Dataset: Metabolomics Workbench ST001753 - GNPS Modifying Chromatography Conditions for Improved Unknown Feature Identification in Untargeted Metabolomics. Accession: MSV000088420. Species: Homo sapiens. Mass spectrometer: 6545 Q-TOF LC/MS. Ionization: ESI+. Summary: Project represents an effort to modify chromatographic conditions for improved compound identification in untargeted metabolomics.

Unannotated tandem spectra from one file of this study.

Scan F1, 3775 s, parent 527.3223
217.031 = 15
333.275 = 12
351.285 = 100
352.287 = 12
463.216 = 4
527.323 = 59

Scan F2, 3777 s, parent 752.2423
582.245 = 100
583.246 = 14
734.230 = 22
735.235 = 6

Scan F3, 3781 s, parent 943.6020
110.069 = 5
217.080 = 5
256.077 = 5
494.284 = 100
495.287 = 16
846.814 = 5
847.199 = 5
931.202 = 5
941.109 = 5
943.594 = 95

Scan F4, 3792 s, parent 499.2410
338.154 = 7
380.201 = 100
381.198 = 8
406.178 = 22
499.244 = 16

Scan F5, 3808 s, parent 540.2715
80.054 = 12
120.966 = 14
241.194 = 12
417.259 = 11
461.204 = 42
479.214 = 100
480.221 = 12
497.230 = 14
522.257 = 32
540.270 = 30

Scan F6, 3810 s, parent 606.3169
104.107 = 100
120.965 = 5
135.002 = 5
206.021 = 10
264.121 = 9
277.215 = 6
399.724 = 8
547.241 = 84
562.248 = 23
606.313 = 41

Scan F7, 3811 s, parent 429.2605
61.040 = 15
150.133 = 4
173.130 = 4
188.001 = 4
191.102 = 6
215.103 = 5
217.084 = 6
302.149 = 3
323.200 = 12
429.258 = 100

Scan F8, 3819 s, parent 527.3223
141.070 = 7
142.074 = 4
219.173 = 30
220.179 = 11
308.162 = 7
309.166 = 10
351.286 = 100
352.287 = 5
386.279 = 7
527.323 = 36

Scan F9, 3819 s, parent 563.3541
84.081 = 4
86.097 = 9
104.106 = 80
105.109 = 17
184.072 = 56
185.075 = 16
527.331 = 18
545.341 = 100
546.344 = 11
563.351 = 6

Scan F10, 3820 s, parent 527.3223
95.085 = 15
141.068 = 8
219.173 = 22
220.177 = 8
309.166 = 12
351.285 = 100
386.276 = 19
387.271 = 6
411.213 = 6
527.324 = 77

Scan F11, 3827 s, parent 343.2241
70.064 = 99
91.053 = 84
109.100 = 62
119.085 = 78
129.068 = 64
135.116 = 100
149.130 = 82
159.080 = 59
171.116 = 98
325.212 = 86

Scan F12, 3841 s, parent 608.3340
104.107 = 99
105.110 = 7
177.107 = 6
425.263 = 8
432.306 = 98
433.307 = 10
549.257 = 70
550.253 = 9
608.333 = 100

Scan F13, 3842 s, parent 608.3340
86.098 = 6
104.107 = 97
105.110 = 6
137.094 = 5
146.979 = 5
425.256 = 5
432.306 = 75
433.309 = 6
549.256 = 70
608.334 = 100

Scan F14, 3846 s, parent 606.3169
86.095 = 26
104.106 = 40
184.072 = 11
251.148 = 9
309.117 = 7
394.126 = 9
430.289 = 23
431.150 = 11
547.241 = 100
606.316 = 45

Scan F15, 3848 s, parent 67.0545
40.019 = 53
41.039 = 100
51.022 = 7
51.301 = 4
65.037 = 18
67.054 = 58

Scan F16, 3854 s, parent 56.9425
55.935 = 100
55.960 = 2
55.970 = 1
56.049 = 20
56.934 = 20
56.941 = 18
56.965 = 14
57.024 = 1
57.052 = 3

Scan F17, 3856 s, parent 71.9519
41.039 = 7
42.035 = 18
44.050 = 46
55.055 = 7
55.935 = 16
55.957 = 6
56.025 = 9
57.057 = 20
57.427 = 5
71.952 = 100

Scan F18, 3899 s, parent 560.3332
56.049 = 4
86.095 = 9
104.107 = 100
184.072 = 30
501.256 = 68
542.322 = 5
560.329 = 57

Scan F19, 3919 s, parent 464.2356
90.055 = 45
172.095 = 15
191.105 = 43
192.107 = 28
205.121 = 30
206.124 = 23
288.201 = 45
321.255 = 26
339.266 = 38
428.314 = 100

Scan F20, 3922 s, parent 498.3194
104.107 = 100
184.072 = 61
258.109 = 6
480.306 = 11
498.318 = 68

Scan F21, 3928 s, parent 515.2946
86.098 = 12
104.107 = 100
105.111 = 32
184.072 = 28
455.211 = 18
456.218 = 79
515.299 = 44

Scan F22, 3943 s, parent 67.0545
40.019 = 5
40.080 = 5
41.039 = 100
65.038 = 11
67.054 = 7

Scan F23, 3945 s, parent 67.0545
40.018 = 29
41.039 = 100
41.067 = 4
65.040 = 89
67.055 = 44

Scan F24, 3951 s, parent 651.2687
111.082 = 4
173.091 = 3
240.068 = 3
267.128 = 3
334.139 = 11
340.115 = 37
341.118 = 5
367.245 = 3
475.314 = 2
651.267 = 100

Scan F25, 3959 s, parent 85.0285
40.971 = 100
55.935 = 18
56.943 = 33
56.965 = 10
57.034 = 6
85.028 = 13

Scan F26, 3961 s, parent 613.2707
135.045 = 9
159.044 = 8
166.083 = 28
182.079 = 19
197.054 = 8
267.167 = 79
286.143 = 10
295.104 = 37
312.158 = 13
581.236 = 100

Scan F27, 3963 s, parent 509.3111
99.079 = 15
153.129 = 17
199.023 = 44
217.030 = 84
315.260 = 13
333.275 = 100
334.279 = 26
455.335 = 15
465.330 = 46
509.317 = 83

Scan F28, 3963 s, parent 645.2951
295.105 = 48
302.303 = 12
335.212 = 11
462.199 = 27
469.293 = 10
494.226 = 61
537.245 = 14
581.238 = 100
582.235 = 10
613.265 = 38

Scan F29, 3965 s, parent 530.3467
43.019 = 7
71.062 = 5
112.076 = 5
115.957 = 7
204.139 = 6
319.268 = 7
371.447 = 4
485.199 = 6
512.341 = 13
530.353 = 100

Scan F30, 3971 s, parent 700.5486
45.034 = 6
57.070 = 5
199.073 = 12
266.280 = 4
284.294 = 17
299.161 = 32
302.304 = 100
303.309 = 6
399.250 = 85
400.252 = 14

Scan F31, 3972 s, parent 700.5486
45.035 = 5
60.044 = 8
199.073 = 12
284.296 = 14
299.160 = 51
302.304 = 83
303.308 = 7
399.249 = 100
400.253 = 6

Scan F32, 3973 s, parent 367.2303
95.084 = 56
107.086 = 59
247.166 = 47
295.234 = 46
308.266 = 100
309.148 = 96
313.215 = 71
331.223 = 46
331.295 = 47
334.949 = 53

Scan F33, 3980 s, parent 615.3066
86.097 = 14
112.075 = 11
166.084 = 45
227.069 = 26
269.183 = 56
312.157 = 37
512.204 = 16
530.215 = 13
583.252 = 16
615.304 = 100

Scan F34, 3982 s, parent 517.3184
95.082 = 5
104.106 = 9
184.071 = 18
303.155 = 7
321.170 = 6
341.237 = 6
374.202 = 5
455.304 = 6
485.235 = 5
517.314 = 100

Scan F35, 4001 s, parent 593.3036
211.018 = 68
235.019 = 59
283.018 = 38
308.257 = 32
311.254 = 25
415.254 = 21
443.237 = 53
518.268 = 40
577.131 = 100
593.301 = 26

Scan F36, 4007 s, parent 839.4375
104.105 = 14
110.068 = 6
229.997 = 5
388.052 = 7
490.292 = 22
491.287 = 22
552.151 = 6
740.362 = 5
796.223 = 10
839.437 = 100

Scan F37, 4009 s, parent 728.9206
86.097 = 5
104.107 = 100
184.072 = 23
450.295 = 11
468.307 = 95
469.310 = 17
522.224 = 4
625.325 = 20
626.328 = 6

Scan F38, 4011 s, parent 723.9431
104.107 = 43
431.215 = 19
490.289 = 100
491.292 = 16

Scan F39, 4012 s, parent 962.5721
104.107 = 64
105.110 = 4
184.072 = 4
468.306 = 48
469.310 = 10
625.329 = 4
935.607 = 29
936.612 = 13
937.614 = 4
962.569 = 100

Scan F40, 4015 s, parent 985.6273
104.107 = 8
125.000 = 2
184.072 = 16
450.300 = 2
468.306 = 22
490.291 = 11
491.294 = 2
518.322 = 19
519.320 = 2
985.623 = 100

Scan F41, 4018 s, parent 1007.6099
104.107 = 11
146.980 = 3
431.213 = 4
481.227 = 4
490.288 = 30
491.292 = 5
540.308 = 30
541.310 = 4
583.250 = 4
1007.606 = 100

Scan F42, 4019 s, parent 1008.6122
90.062 = 15
145.046 = 10
431.210 = 8
490.290 = 37
491.284 = 14
514.282 = 9
540.309 = 19
616.344 = 9
991.632 = 9
1008.604 = 100

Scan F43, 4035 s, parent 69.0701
41.039 = 100
51.023 = 17

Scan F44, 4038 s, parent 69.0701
41.003 = 8
41.040 = 100

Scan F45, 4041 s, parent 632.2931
86.097 = 7
184.073 = 5
199.021 = 4
359.259 = 5
381.240 = 5
463.205 = 5
505.229 = 46
564.305 = 100
565.304 = 15
600.250 = 6

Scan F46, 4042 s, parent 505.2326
129.054 = 4
129.067 = 5
146.981 = 100
359.256 = 14
381.238 = 39
505.231 = 39

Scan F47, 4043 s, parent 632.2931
86.096 = 9
146.982 = 12
184.073 = 4
381.241 = 5
463.202 = 4
495.230 = 4
505.231 = 46
564.305 = 100
565.302 = 9
600.245 = 5

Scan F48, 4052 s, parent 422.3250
107.010 = 27
112.987 = 6
166.081 = 10
184.072 = 43
291.194 = 6
307.190 = 6
349.134 = 5
351.183 = 44
363.249 = 100
364.249 = 6

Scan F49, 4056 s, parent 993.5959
184.072 = 22
494.322 = 100
495.323 = 13
516.305 = 11
517.307 = 6
544.240 = 5

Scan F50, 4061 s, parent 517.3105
86.096 = 23
87.100 = 10
104.108 = 9
146.981 = 69
147.985 = 9
184.072 = 67
312.261 = 32
457.230 = 16
458.234 = 100
517.309 = 85

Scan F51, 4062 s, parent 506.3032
114.067 = 5
208.087 = 8
403.236 = 23
419.231 = 100
420.236 = 7
447.238 = 5
462.310 = 25
506.305 = 42

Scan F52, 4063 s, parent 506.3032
119.085 = 5
149.015 = 8
184.072 = 9
208.086 = 15
403.236 = 42
419.232 = 100
447.231 = 8
452.199 = 5
462.312 = 27
506.303 = 60

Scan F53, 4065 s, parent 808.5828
415.281 = 91
416.284 = 100
417.287 = 5
808.576 = 14

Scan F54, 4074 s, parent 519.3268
86.096 = 10
104.107 = 20
184.072 = 100
185.076 = 30
253.140 = 5
283.107 = 5
284.102 = 5
460.240 = 5
501.308 = 8
519.325 = 72

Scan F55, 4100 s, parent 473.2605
163.000 = 8
181.009 = 15
199.020 = 92
217.030 = 20
257.220 = 4
276.129 = 7
278.137 = 5
307.185 = 6
473.254 = 100

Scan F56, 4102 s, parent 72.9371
42.034 = 6
44.050 = 13
44.996 = 9
55.054 = 6
55.935 = 100
56.049 = 6
57.057 = 5
70.067 = 7
72.937 = 83

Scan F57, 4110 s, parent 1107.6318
104.106 = 15
105.109 = 3
505.227 = 2
506.229 = 1
507.234 = 2
542.319 = 1
564.304 = 11
565.309 = 20
566.311 = 10
1107.627 = 100

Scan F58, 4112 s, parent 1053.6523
104.106 = 7
184.072 = 5
512.333 = 12
518.319 = 2
522.252 = 2
542.322 = 26
564.306 = 5
565.307 = 3
615.438 = 2
1053.648 = 100

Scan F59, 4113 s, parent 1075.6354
104.107 = 17
475.247 = 2
505.232 = 2
534.316 = 19
535.323 = 2
542.325 = 1
564.303 = 28
565.305 = 4
1075.631 = 100

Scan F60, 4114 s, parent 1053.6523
104.107 = 20
184.069 = 4
360.262 = 2
512.333 = 13
524.306 = 2
534.306 = 5
542.320 = 25
543.322 = 4
1021.920 = 2
1053.645 = 100

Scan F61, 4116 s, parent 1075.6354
104.107 = 26
105.109 = 4
534.313 = 23
564.305 = 28
957.998 = 4
1005.522 = 6
1040.041 = 4
1049.266 = 6
1068.933 = 4
1075.632 = 100

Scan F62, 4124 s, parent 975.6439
104.107 = 5
184.072 = 15
476.309 = 2
482.322 = 18
483.327 = 1
494.323 = 18
495.322 = 1
516.305 = 1
585.424 = 2
975.639 = 100

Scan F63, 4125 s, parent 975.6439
104.107 = 3
184.072 = 13
482.322 = 18
483.328 = 1
494.322 = 18
495.326 = 2
508.336 = 1
516.302 = 1
585.421 = 2
975.640 = 100

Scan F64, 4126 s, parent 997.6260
104.107 = 25
146.982 = 4
445.230 = 5
457.230 = 4
494.318 = 4
504.303 = 16
505.307 = 3
516.304 = 40
517.305 = 8
997.620 = 100

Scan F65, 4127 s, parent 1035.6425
104.107 = 16
184.072 = 2
494.321 = 25
495.327 = 2
516.305 = 10
517.306 = 3
542.321 = 18
597.417 = 2
645.420 = 2
1035.638 = 100

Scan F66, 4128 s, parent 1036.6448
104.106 = 15
184.073 = 4
457.233 = 2
494.324 = 18
495.323 = 11
516.305 = 32
517.307 = 4
542.322 = 11
543.328 = 12
1036.641 = 100

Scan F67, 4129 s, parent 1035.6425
104.106 = 12
184.071 = 8
494.320 = 27
495.322 = 2
516.303 = 9
542.322 = 16
543.331 = 1
597.418 = 2
645.422 = 3
1035.639 = 100

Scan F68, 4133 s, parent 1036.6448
104.106 = 18
105.108 = 2
184.072 = 7
494.321 = 9
495.326 = 12
516.303 = 32
517.303 = 3
542.323 = 10
543.324 = 11
1036.639 = 100

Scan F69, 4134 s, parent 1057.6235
104.107 = 18
457.226 = 4
505.229 = 3
516.305 = 24
517.312 = 2
564.300 = 24
565.301 = 2
597.414 = 2
1055.379 = 2
1057.618 = 100

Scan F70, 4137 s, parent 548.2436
86.097 = 28
104.106 = 99
116.108 = 11
126.021 = 10
184.070 = 10
252.954 = 20
309.148 = 11
433.139 = 12
492.214 = 100
548.240 = 94

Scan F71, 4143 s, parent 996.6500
104.107 = 17
504.304 = 11
516.305 = 100
517.309 = 7

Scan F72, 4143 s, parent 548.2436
86.095 = 24
104.106 = 26
252.955 = 11
309.146 = 7
319.293 = 7
433.140 = 22
445.144 = 10
489.165 = 9
492.216 = 65
548.240 = 100

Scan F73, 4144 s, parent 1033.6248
104.107 = 16
457.229 = 2
494.321 = 3
516.304 = 33
517.314 = 4
540.304 = 20
541.317 = 2
1033.620 = 100

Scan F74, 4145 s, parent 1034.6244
104.107 = 23
494.319 = 3
516.304 = 63
517.308 = 18
540.304 = 13
541.306 = 12
542.315 = 3
565.302 = 3
1034.621 = 100

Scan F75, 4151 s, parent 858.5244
104.107 = 37
435.185 = 9
457.230 = 13
516.305 = 100
517.310 = 9
538.286 = 7
858.519 = 33

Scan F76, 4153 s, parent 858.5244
104.107 = 25
256.874 = 6
435.186 = 19
457.231 = 9
516.261 = 6
516.304 = 100
517.305 = 18
539.276 = 5
564.294 = 5
858.521 = 70

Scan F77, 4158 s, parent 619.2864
283.017 = 100
337.271 = 22
619.283 = 60

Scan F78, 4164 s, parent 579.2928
81.069 = 11
86.095 = 12
104.104 = 14
155.008 = 100
184.070 = 11
235.129 = 10
245.224 = 36
263.231 = 12
269.010 = 12
337.270 = 77

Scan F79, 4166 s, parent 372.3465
55.053 = 29
57.069 = 64
69.069 = 68
83.084 = 100
95.084 = 59
97.100 = 79
109.099 = 61
111.116 = 32
123.115 = 26
319.298 = 33

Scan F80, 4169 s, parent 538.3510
86.096 = 7
104.106 = 100
124.997 = 5
184.070 = 86
502.328 = 6
520.337 = 7
538.348 = 98

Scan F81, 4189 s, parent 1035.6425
86.096 = 1
104.107 = 11
146.982 = 1
457.233 = 3
483.247 = 3
516.304 = 18
517.308 = 2
542.320 = 25
543.321 = 6
1035.636 = 100

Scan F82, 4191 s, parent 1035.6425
86.097 = 2
104.107 = 8
184.072 = 1
457.233 = 3
483.244 = 3
516.304 = 19
520.335 = 2
542.322 = 30
543.325 = 7
1035.636 = 100

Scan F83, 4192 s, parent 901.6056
184.072 = 25
520.338 = 100
521.339 = 12

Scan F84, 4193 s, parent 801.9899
146.981 = 5
483.248 = 16
542.320 = 100
543.324 = 17

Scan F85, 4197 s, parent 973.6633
104.106 = 12
184.073 = 10
454.327 = 40
455.333 = 3
494.312 = 2
520.336 = 13
534.346 = 3
542.329 = 2
973.660 = 100

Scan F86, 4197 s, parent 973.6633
86.097 = 4
104.107 = 13
184.072 = 8
454.325 = 39
494.325 = 3
496.326 = 4
520.339 = 8
521.344 = 3
623.438 = 2
973.659 = 100

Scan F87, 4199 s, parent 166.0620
58.065 = 14
71.074 = 16
86.097 = 100
166.061 = 6

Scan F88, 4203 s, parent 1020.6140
542.321 = 95
543.324 = 100
544.335 = 10
1020.610 = 6

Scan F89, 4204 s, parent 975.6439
104.107 = 14
184.072 = 6
337.272 = 2
476.310 = 2
482.324 = 26
483.326 = 2
494.324 = 24
495.327 = 2
496.331 = 2
975.641 = 100

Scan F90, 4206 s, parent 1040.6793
104.105 = 2
184.072 = 21
185.077 = 2
504.305 = 2
516.304 = 2
520.336 = 16
521.341 = 14
542.320 = 8
566.319 = 3
1040.674 = 100

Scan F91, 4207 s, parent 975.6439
104.106 = 12
184.071 = 14
482.323 = 27
494.321 = 22
504.301 = 6
542.313 = 8
544.341 = 5
566.325 = 25
567.322 = 20
975.640 = 100

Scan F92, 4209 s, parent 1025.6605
104.107 = 6
184.073 = 15
464.311 = 2
482.323 = 19
542.321 = 2
543.323 = 2
544.337 = 19
545.338 = 2
647.434 = 1
1025.653 = 100

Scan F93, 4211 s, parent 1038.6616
104.107 = 4
184.072 = 12
494.325 = 8
495.325 = 6
520.335 = 2
527.334 = 2
544.340 = 7
545.342 = 8
647.433 = 1
1038.657 = 100

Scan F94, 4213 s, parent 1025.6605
104.107 = 6
184.072 = 17
482.324 = 20
483.323 = 2
524.275 = 2
544.338 = 22
545.335 = 2
647.437 = 2
1025.657 = 100

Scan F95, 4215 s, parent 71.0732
41.027 = 46
42.035 = 20
44.051 = 6
56.050 = 100

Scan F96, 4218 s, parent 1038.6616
104.106 = 6
184.072 = 13
185.075 = 2
494.323 = 7
495.326 = 7
544.337 = 10
545.340 = 10
566.322 = 1
648.440 = 1
1038.658 = 100

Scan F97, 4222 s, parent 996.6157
104.106 = 7
184.071 = 5
494.322 = 100
495.325 = 90
496.329 = 5
542.318 = 36
543.324 = 4

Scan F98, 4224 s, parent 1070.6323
184.073 = 20
568.339 = 85
569.342 = 100
570.344 = 4

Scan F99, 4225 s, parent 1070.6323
184.072 = 22
568.338 = 88
569.342 = 100
570.345 = 5
590.319 = 4

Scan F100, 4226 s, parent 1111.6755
104.106 = 1
184.072 = 19
544.338 = 14
545.340 = 1
568.337 = 11
569.342 = 2
582.350 = 1
590.321 = 2
1111.670 = 100
